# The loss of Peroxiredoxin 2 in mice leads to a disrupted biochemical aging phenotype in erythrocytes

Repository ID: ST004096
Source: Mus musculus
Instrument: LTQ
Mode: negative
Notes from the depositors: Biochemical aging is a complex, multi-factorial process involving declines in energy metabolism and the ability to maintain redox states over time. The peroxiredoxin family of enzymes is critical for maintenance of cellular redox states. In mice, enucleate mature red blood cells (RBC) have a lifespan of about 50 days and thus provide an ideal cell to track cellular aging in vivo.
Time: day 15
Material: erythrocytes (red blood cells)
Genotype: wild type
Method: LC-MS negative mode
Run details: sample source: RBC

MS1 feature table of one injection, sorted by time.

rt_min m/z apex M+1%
5.30 177.1 1.2e4 -
5.30 390.3 1.0e4 -
5.30 792.4 9.6e3 -
5.30 526.3 9.6e3 -
5.30 472.2 9.3e3 -
5.30 234.2 8.6e3 -
5.30 464.0 8.5e3 -
5.30 868.2 8.0e3 -
5.30 334.5 8.0e3 -
5.30 477.4 7.4e3 -
5.30 848.2 6.6e3 -
5.30 452.3 6.5e3 -
5.30 245.2 5.9e3 -
5.30 540.0 5.5e3 -
5.30 875.7 4.8e3 -
5.30 535.6 4.3e3 -
5.30 580.2 4.3e3 -
5.30 540.7 3.5e3 -
5.30 605.6 3.2e3 -
5.30 900.5 3.1e3 -
5.31 221.2 9.1e3 -
5.31 178.2 7.5e3 -
5.31 237.3 7.3e3 -
5.31 100.1 6.0e3 -
5.31 709.7 3.8e3 -
5.31 263.3 1.1e4 30
5.31 461.6 8.3e3 -
5.31 485.4 6.7e3 -
5.31 493.1 6.3e3 -
5.31 645.7 3.1e3 -
5.32 375.2 1.2e4 -
5.32 388.8 1.0e4 -
5.32 620.5 9.1e3 -
5.32 466.5 8.1e3 -
5.32 433.5 5.5e3 -
5.32 126.2 4.6e3 -
5.32 720.8 4.6e3 -
5.32 708.2 2.7e3 -
5.32 826.4 2.6e3 -
5.32 282.4 1.3e4 -
5.32 388.1 1.1e4 -
5.32 418.7 8.5e3 -
5.32 392.0 7.6e3 -
5.32 240.3 7.4e3 -
5.32 193.2 6.9e3 -
5.32 494.5 6.5e3 -
5.32 660.6 5.8e3 -
5.32 543.4 3.0e3 -
5.33 513.2 1.2e4 -
5.33 412.2 1.1e4 -
5.33 627.1 3.6e3 -
5.34 316.4 1.4e4 -
5.34 764.5 1.2e4 -
5.34 356.4 1.2e4 -
5.34 622.0 1.1e4 -
5.34 489.3 1.1e4 -
5.34 154.2 9.9e3 -
5.34 238.1 7.6e3 -
5.34 662.9 7.6e3 -
5.34 788.3 7.5e3 -
5.34 476.4 6.8e3 -
5.34 539.3 6.7e3 -
5.34 488.2 5.7e3 -
5.34 638.5 5.7e3 -
5.34 635.9 4.8e3 -
5.34 794.1 1.4e4 -
5.34 147.2 1.3e4 -
5.34 493.6 1.3e4 -
5.34 505.5 1.2e4 -
5.34 378.3 1.1e4 -
5.34 600.3 1.1e4 -
5.34 563.4 1.1e4 -
5.34 424.4 1.1e4 -
5.34 870.1 8.9e3 -
5.34 449.3 6.7e3 -
5.34 845.5 5.8e3 -
5.34 599.5 5.4e3 -
5.34 584.5 5.1e3 -
5.34 571.2 3.8e3 -
5.35 169.2 1.5e4 -
5.35 491.2 1.3e4 -
5.35 168.2 1.3e4 -
5.35 418.3 1.2e4 -
5.35 415.1 1.1e4 -
5.35 622.8 1.1e4 -
5.35 485.0 1.0e4 -
5.35 203.3 7.4e3 -
5.35 667.8 7.4e3 -
5.35 529.2 7.3e3 -
5.35 570.4 6.0e3 -
5.35 613.2 5.5e3 -
5.35 523.9 5.1e3 -
5.35 835.4 5.0e3 -
5.35 774.6 4.1e3 -
5.35 706.9 2.7e3 -
5.35 778.4 2.6e3 -
5.36 454.5 1.4e4 -
5.36 467.5 1.2e4 -
5.36 294.2 1.1e4 -
5.36 435.1 9.5e3 -
5.36 170.2 8.6e3 -
5.36 349.0 7.3e3 -
5.36 819.7 7.3e3 -
5.36 515.7 4.0e3 -
5.36 288.6 3.7e3 -
5.36 842.3 3.1e3 -
5.36 497.3 1.1e4 -
5.36 650.0 8.0e3 -
5.36 533.3 7.5e3 -
5.36 465.5 7.3e3 -
5.36 428.5 7.3e3 -
5.36 218.1 7.2e3 -
5.36 498.3 6.2e3 -
5.36 195.3 5.9e3 -
5.36 174.3 5.9e3 -
5.36 694.0 4.2e3 -
5.36 631.4 3.2e3 -
5.37 413.3 9.3e3 -
5.37 674.3 5.5e3 -
5.37 237.2 5.0e3 -
5.37 396.2 4.7e3 -
5.37 580.7 3.8e3 -
5.37 650.6 3.7e3 -
5.37 448.6 9.2e3 -
5.37 441.2 8.9e3 -
5.37 528.2 6.4e3 -
5.37 691.1 5.5e3 -
5.37 377.3 4.9e3 -
5.37 540.4 3.7e3 -
5.37 776.6 3.5e3 -
5.37 676.7 3.5e3 -
5.38 323.3 1.6e4 -
5.38 392.4 1.2e4 -
5.38 265.3 1.1e4 -
5.38 144.3 1.0e4 -
5.38 480.2 9.2e3 -
5.38 362.5 6.9e3 -
5.38 553.4 4.3e3 -
5.38 904.0 4.2e3 -
5.38 847.2 4.0e3 -
5.38 588.6 4.0e3 -
5.38 524.4 3.9e3 -
5.38 902.5 3.5e3 -
5.38 566.5 3.0e3 -
5.39 328.6 1.5e4 -
5.39 606.6 1.4e4 -
5.39 463.2 8.7e3 -
5.39 487.3 7.0e3 -
5.39 479.5 6.6e3 -
5.39 485.4 6.1e3 -
5.39 495.4 5.6e3 -
5.39 530.3 4.0e3 -
5.39 453.5 1.4e4 -
5.39 520.4 1.1e4 43
5.39 619.3 9.5e3 -
5.39 490.5 9.2e3 -
5.39 877.7 6.6e3 -
5.39 527.4 6.0e3 -
5.39 196.2 5.4e3 -
5.39 434.4 5.1e3 -
5.39 100.2 4.6e3 -
5.39 538.5 4.1e3 -
5.40 554.5 1.1e4 54
5.40 506.0 8.2e3 -
5.40 512.7 8.0e3 -
5.40 263.3 7.9e3 -
5.40 656.3 7.2e3 -
5.40 519.5 7.2e3 -
5.40 412.5 6.9e3 -
5.40 426.3 6.7e3 -
5.40 621.5 5.3e3 -
5.40 595.2 5.3e3 -
5.40 492.4 5.1e3 -
5.40 814.3 4.3e3 -
5.40 354.5 1.5e4 -
5.40 381.5 1.4e4 -
5.40 355.3 1.2e4 -
5.40 387.4 1.1e4 -
5.40 657.0 8.4e3 -
5.40 636.2 7.2e3 -
5.40 637.5 7.0e3 -
5.40 848.3 5.3e3 -
5.40 534.5 4.4e3 -
5.40 765.7 4.2e3 -
5.40 556.5 4.1e3 -
5.41 653.5 1.5e4 68
5.41 365.3 1.4e4 -
5.41 400.3 1.3e4 -
5.41 496.1 1.3e4 -
5.41 393.3 1.3e4 -
5.41 310.5 1.0e4 -
5.41 197.2 9.1e3 -
5.41 537.5 8.9e3 -
5.41 456.3 8.9e3 -
5.41 451.4 7.6e3 -
5.41 649.5 6.9e3 -
5.41 188.3 6.2e3 -
5.41 821.4 5.9e3 -
5.41 666.1 5.8e3 -
5.41 689.6 5.8e3 -
